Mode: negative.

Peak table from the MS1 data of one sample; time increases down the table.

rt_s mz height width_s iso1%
976 527.440 2.1e1 4 -
976 925.224 1.9e1 6 -
976 249.151 1.3e1 5 -
976 496.105 2.6e1 7 -
976 293.180 2.6e1 4 -
976 168.840 1.7e1 8 -
977 945.647 4.5e1 6 -
977 793.599 3.6e1 7 -
977 681.519 3.2e1 6 -
977 698.500 2.8e1 5 -
977 812.360 2.6e1 3 -
977 844.352 2.5e1 3 -
977 961.608 2.4e1 5 -
977 1022.709 2.4e1 5 -
977 141.871 2.1e1 9 -
977 776.425 1.3e1 4 -
977 832.627 2.8e1 10 -
977 136.865 2.7e1 5 -
977 1010.575 2.2e1 4 -
978 920.668 4.5e1 7 -
978 947.669 3.0e1 4 -
978 909.649 2.9e1 8 -
978 1043.551 2.7e1 4 -
978 321.216 2.1e1 6 -
978 846.619 6.9e1 18 -
978 923.648 5.8e1 15 65
978 993.702 5.4e1 5 -
978 909.670 4.4e1 8 -
978 1044.555 3.1e1 7 -
978 135.900 2.6e1 4 -
978 1062.516 2.4e1 8 -
978 125.927 2.3e1 7 -
978 433.336 2.2e1 11 -
978 486.290 2.1e1 4 -
978 926.234 1.9e1 7 -
978 934.653 1.8e1 6 -
978 782.402 1.6e1 4 -
979 1029.546 6.8e1 6 -
979 831.614 4.2e1 12 -
979 911.669 2.3e1 3 -
979 705.507 2.3e1 4 -
979 981.588 2.2e1 5 -
979 642.448 2.0e1 3 -
979 1008.743 1.8e1 5 -
979 496.343 5.5e1 6 -
979 575.433 5.2e1 13 -
979 1001.567 3.3e1 5 -
979 971.601 2.9e1 4 -
980 485.287 5.7e1 10 -
980 1048.538 2.9e1 9 -
980 922.665 2.7e1 5 -
980 700.496 2.6e1 3 -
980 199.852 1.9e1 7 -
980 928.665 1.6e1 6 -
980 1042.578 4.6e1 7 -
980 833.629 2.3e1 8 -
980 339.200 2.0e1 3 -
980 221.797 1.8e1 5 -
981 437.338 5.1e1 4 -
981 1041.553 5.0e1 4 -
981 993.717 4.8e1 6 -
981 727.493 3.7e1 5 -
981 1030.546 3.3e1 3 -
981 325.183 3.0e1 8 -
981 201.799 2.5e1 6 -
981 1065.507 2.0e1 5 -
981 938.651 1.9e1 6 -
981 788.578 1.7e1 6 -
981 984.596 1.5e1 3 -
981 773.599 1.5e1 4 -
982 699.503 5.4e1 4 -
982 943.678 4.7e1 3 -
982 1016.560 3.7e1 3 -
982 795.615 3.0e1 10 -
982 926.669 2.7e1 7 -
982 763.578 1.7e1 5 -
982 989.565 2.6e1 5 -
982 264.171 2.2e1 5 -
982 1002.579 1.5e1 3 -
983 406.270 4.9e1 6 -
983 1029.528 4.5e1 4 -
983 1042.553 4.2e1 11 -
983 876.680 3.0e1 3 -
983 937.664 3.0e1 5 -
983 962.567 2.5e1 4 -
983 911.640 2.3e1 5 -
983 407.278 2.0e1 4 -
983 865.610 1.7e1 6 -
983 829.626 1.2e1 5 -
983 1040.548 5.0e1 8 -
983 656.498 3.8e1 6 -
983 831.614 3.6e1 7 -
983 767.616 3.2e1 4 -
983 809.373 2.4e1 6 -
983 1008.613 1.8e1 4 -
984 976.599 4.1e1 4 -
984 468.325 3.5e1 7 -
984 494.109 3.4e1 8 -
984 249.153 1.7e1 5 -
984 509.361 5.2e1 6 -
984 926.648 3.5e1 6 -
984 170.834 2.8e1 4 -
984 136.865 2.8e1 3 -
984 153.868 2.7e1 10 -
984 293.176 2.5e1 6 -
984 756.512 2.4e1 5 -
984 970.616 1.5e1 4 -
985 125.902 3.1e1 4 -
985 948.677 2.1e1 6 -
985 158.850 1.5e1 6 -
985 1000.519 1.5e1 4 -
985 990.554 3.6e1 6 -
985 940.633 3.2e1 5 -
985 795.599 3.0e1 4 -
985 523.362 2.9e1 6 -
985 713.177 2.7e1 21 -
985 817.592 1.9e1 6 -
986 977.604 4.5e1 12 -
986 925.659 4.4e1 3 -
986 101.931 3.6e1 24 -
986 144.921 3.4e1 49 -
986 453.324 3.4e1 5 -
986 527.446 2.8e1 5 -
986 486.295 2.1e1 3 -
986 135.896 2.0e1 4 -
986 768.614 1.6e1 5 -
986 1056.590 1.3e1 4 -
986 670.525 4.9e1 3 -
986 1007.698 3.6e1 7 -
986 832.616 3.2e1 8 -
986 910.668 2.3e1 4 -
986 761.611 2.0e1 5 -
987 883.650 2.6e1 6 -
987 409.271 2.4e1 8 -
987 1055.573 2.1e1 4 -
987 614.470 4.4e1 4 -
987 859.639 4.1e1 8 -
987 656.512 3.9e1 11 -
987 406.266 3.5e1 3 -
987 728.499 2.5e1 4 -
987 225.799 2.3e1 4 -
987 1019.692 2.2e1 5 -
987 172.830 1.8e1 8 -
987 691.546 1.8e1 3 -
987 141.870 1.6e1 8 -
988 1021.730 5.4e1 8 -
988 549.468 3.4e1 9 -
988 935.678 3.2e1 5 78
988 931.690 7.0e1 4 67
988 575.441 4.3e1 2 -
988 947.650 4.0e1 6 -
988 466.344 3.9e1 11 -
988 831.629 2.9e1 4 -
988 721.555 1.8e1 7 -
988 127.874 1.3e1 3 -
989 727.503 4.4e1 4 -
989 606.197 1.9e1 5 -
989 136.894 5.6e1 7 -
989 1026.546 5.5e1 3 -
989 795.609 3.7e1 6 -
989 909.659 2.9e1 4 -
989 775.605 2.0e1 5 -
989 170.834 1.8e1 5 -
989 1011.630 1.2e1 7 -
990 485.282 4.7e1 8 -
990 805.606 3.3e1 7 -
990 1008.698 3.1e1 4 -
990 201.799 2.7e1 4 -
990 494.102 2.4e1 9 -
990 249.148 1.9e1 6 -
990 672.490 1.5e1 4 -
990 482.330 3.6e1 7 -
990 325.187 3.5e1 8 -
990 201.804 3.3e1 9 -
990 700.522 3.0e1 4 -
990 926.678 2.9e1 5 -
990 898.667 2.7e1 5 -
990 1005.715 2.4e1 5 -
990 125.928 2.1e1 4 -
990 753.550 2.0e1 6 -
990 768.638 1.8e1 4 -
990 493.312 1.3e1 5 -
991 1040.557 4.8e1 7 -
991 698.489 4.3e1 4 -
991 510.349 3.7e1 4 -
991 136.861 3.4e1 12 -
991 801.590 2.9e1 5 -
991 775.585 2.1e1 6 -
991 172.831 2.1e1 14 -
991 601.402 1.8e1 5 -
991 762.614 1.4e1 3 -
991 783.639 1.4e1 4 -
992 481.337 6.8e1 8 -
992 1026.528 5.9e1 3 -
992 349.241 4.2e1 21 -
992 492.103 3.2e1 6 -
992 1043.573 2.9e1 8 -
992 883.668 2.6e1 5 -
992 1006.572 2.4e1 5 -
992 120.998 1.8e1 5 -
992 921.651 4.6e1 6 76
992 987.628 2.9e1 6 -
992 483.341 2.9e1 2 -
992 832.629 2.5e1 5 -
992 691.522 1.6e1 5 -
993 178.835 2.1e1 5 -
993 406.273 4.1e1 8 -
993 909.668 3.7e1 6 -
993 117.920 2.9e1 4 -
993 737.550 2.3e1 5 -
994 612.162 3.6e1 3 -
994 578.177 3.6e1 3 -
994 793.598 2.7e1 4 -
994 829.617 2.6e1 5 -
994 913.672 6.8e1 4 -
994 1028.530 4.1e1 5 -
994 1023.720 3.6e1 8 58
994 113.927 2.9e1 11 -
994 847.644 2.9e1 4 -
994 153.874 2.1e1 3 -
994 118.898 1.1e1 3 -
995 1035.718 4.6e1 3 -
995 912.652 2.8e1 6 -
995 693.524 2.2e1 4 -
995 643.507 1.7e1 3 -
995 433.337 1.4e1 3 -
995 905.686 5.3e1 4 -
995 714.490 5.3e1 6 -
995 796.602 3.2e1 4 -
995 170.834 1.8e1 2 -
995 792.583 1.8e1 3 -
996 914.658 4.3e1 8 -
996 936.668 1.9e1 4 -
996 860.628 3.0e1 6 -
996 954.679 1.8e1 5 -
997 200.858 3.5e1 6 -
997 788.588 3.1e1 8 -
997 656.505 5.1e1 4 -
997 876.670 4.1e1 5 -
997 406.269 3.3e1 6 -
997 911.630 2.3e1 7 -
997 963.598 2.2e1 5 -
997 1001.593 2.2e1 2 -
997 809.616 2.0e1 4 -
998 933.669 5.7e1 12 -
998 767.622 5.2e1 10 -
998 136.863 4.1e1 18 -
998 1036.726 3.8e1 14 68
998 860.644 3.8e1 5 -
998 123.902 3.4e1 42 -
998 910.674 2.8e1 6 -
999 909.653 4.3e1 12 -
999 939.657 3.1e1 4 -
999 979.686 2.8e1 6 -
999 857.620 2.5e1 6 -
999 943.688 6.5e1 9 -
999 884.665 2.7e1 4 -
999 125.901 2.7e1 10 -
999 409.277 2.3e1 9 -
999 762.594 1.9e1 5 -
1000 524.341 3.1e1 2 -
1000 480.336 2.4e1 5 -
1000 965.656 2.4e1 3 -
1000 321.220 1.7e1 7 -
1000 805.599 3.5e1 3 -
1000 492.110 2.5e1 7 -
1000 996.724 2.2e1 5 -
1000 603.566 2.1e1 4 -
1001 468.339 4.9e1 5 -
1001 950.688 3.0e1 4 -
1001 667.509 2.6e1 4 -
1001 1035.726 4.7e1 4 -
1001 907.629 3.9e1 6 -
1001 773.583 3.4e1 4 -
1001 935.688 3.0e1 5 -
1001 614.459 2.6e1 3 -
1001 1041.743 1.3e1 6 -
1002 1007.714 5.8e1 12 71
1002 920.675 5.5e1 13 -
1002 883.637 4.3e1 5 70
1002 787.595 4.1e1 6 -
1002 466.337 4.1e1 6 -
1002 924.656 3.3e1 8 -
1002 768.628 3.2e1 9 -
1002 948.670 3.1e1 7 -
1002 409.269 2.9e1 5 -
1002 870.642 2.0e1 5 -
1002 997.592 1.1e1 6 -
1002 914.676 6.7e1 7 -
1002 1040.555 2.4e1 8 -
1002 794.631 2.0e1 4 -
1003 1022.735 7.0e1 5 -
1003 816.605 6.4e1 7 -
1003 905.687 6.0e1 4 -
1003 846.622 4.7e1 7 -
1003 563.444 4.3e1 8 -
1003 627.430 3.4e1 7 -
1003 992.714 3.4e1 9 -
1003 892.695 2.4e1 3 -
1003 925.218 2.2e1 9 -
1003 933.678 6.0e1 5 -
1003 136.990 4.3e1 3 -
1003 959.679 3.8e1 8 -
1003 819.578 3.0e1 6 -
1003 1024.734 2.2e1 7 -
1003 178.846 1.8e1 5 -
1003 844.598 1.8e1 10 -
1004 897.656 4.9e1 5 -
1004 937.666 4.7e1 11 -
1004 860.649 4.2e1 6 -
1004 776.570 2.0e1 7 -
1004 713.174 2.9e1 5 -
1004 989.707 2.8e1 5 -
1004 696.539 2.4e1 3 -
1004 682.534 2.3e1 4 -
1004 1020.714 2.2e1 7 -
1004 766.619 2.2e1 8 -
1005 945.668 6.5e1 3 -
1005 803.569 4.2e1 4 -
1005 349.243 4.0e1 4 -
1005 848.606 3.2e1 3 -
1005 958.662 3.1e1 5 -
1005 482.330 3.1e1 8 -
1005 977.662 2.8e1 4 -
1005 775.587 2.7e1 4 -
1005 920.665 6.2e1 5 -
1005 767.630 5.5e1 11 -
1005 479.329 4.3e1 4 -
1005 768.643 2.8e1 5 -
1005 1042.555 1.7e1 5 -
1006 847.630 5.3e1 5 -
1006 790.548 5.2e1 4 -
1006 712.513 4.0e1 4 -
1006 494.105 1.7e1 3 -
1006 817.598 5.3e1 6 -
1006 909.643 4.7e1 4 -
1006 406.269 3.0e1 3 -
1006 1133.725 2.1e1 5 -
1007 672.507 5.5e1 5 -
1007 922.634 5.1e1 4 -
1007 574.434 4.9e1 3 -
1007 686.488 4.4e1 4 -
1007 776.598 2.7e1 4 -
1007 1009.740 2.5e1 5 -
1007 923.647 6.4e1 20 -
1007 199.806 5.6e1 11 -
1007 541.421 5.2e1 12 -
1007 928.675 3.9e1 3 -
1008 725.532 3.9e1 9 -
1008 719.549 3.8e1 5 -
1008 577.452 2.0e1 3 -
1008 757.512 1.4e1 5 -
1008 485.276 3.3e1 6 -
1008 118.900 2.0e1 5 -
1008 827.621 1.8e1 3 -
1009 946.687 5.0e1 9 -
1009 911.664 4.6e1 9 -
1009 861.620 4.3e1 6 -
1009 349.237 3.3e1 4 -
1009 673.501 3.1e1 4 -
1009 1133.769 2.4e1 8 -
1009 883.660 4.4e1 7 -
1009 857.630 3.6e1 12 -
1009 200.855 3.4e1 12 -
1009 627.428 3.3e1 4 -
1009 796.594 3.2e1 7 -
1009 821.573 3.0e1 4 -
1010 613.448 5.8e1 14 -
1010 768.627 5.5e1 3 -
1010 907.636 5.3e1 5 -
1010 953.652 3.6e1 6 -
1010 884.642 3.3e1 5 -
1010 802.592 2.9e1 5 -
1010 1134.731 2.8e1 12 -
1010 961.685 2.7e1 5 -
1010 494.111 1.7e1 8 -
1010 732.534 1.7e1 3 -
1010 922.653 6.7e1 17 -
1010 995.731 6.3e1 13 -
1010 767.625 6.3e1 15 -
1010 909.656 5.7e1 9 -
1010 527.434 5.1e1 4 -
1010 728.502 3.6e1 3 -
1010 682.529 2.8e1 7 -
1011 787.587 5.3e1 5 -
1011 957.680 3.9e1 3 -
1011 877.635 3.3e1 5 -
1011 969.681 2.4e1 5 -
1011 829.613 6.9e1 11 77
1011 891.680 6.8e1 6 -
1011 801.591 5.2e1 10 -
1011 934.678 4.9e1 12 -
1011 406.271 3.9e1 13 -
1011 775.600 3.5e1 7 -
1011 796.622 3.5e1 3 -
1011 992.702 3.1e1 3 -
1011 1024.735 2.8e1 5 -
1011 863.630 2.7e1 5 -
1011 955.654 2.4e1 5 -
1011 123.901 2.4e1 6 -
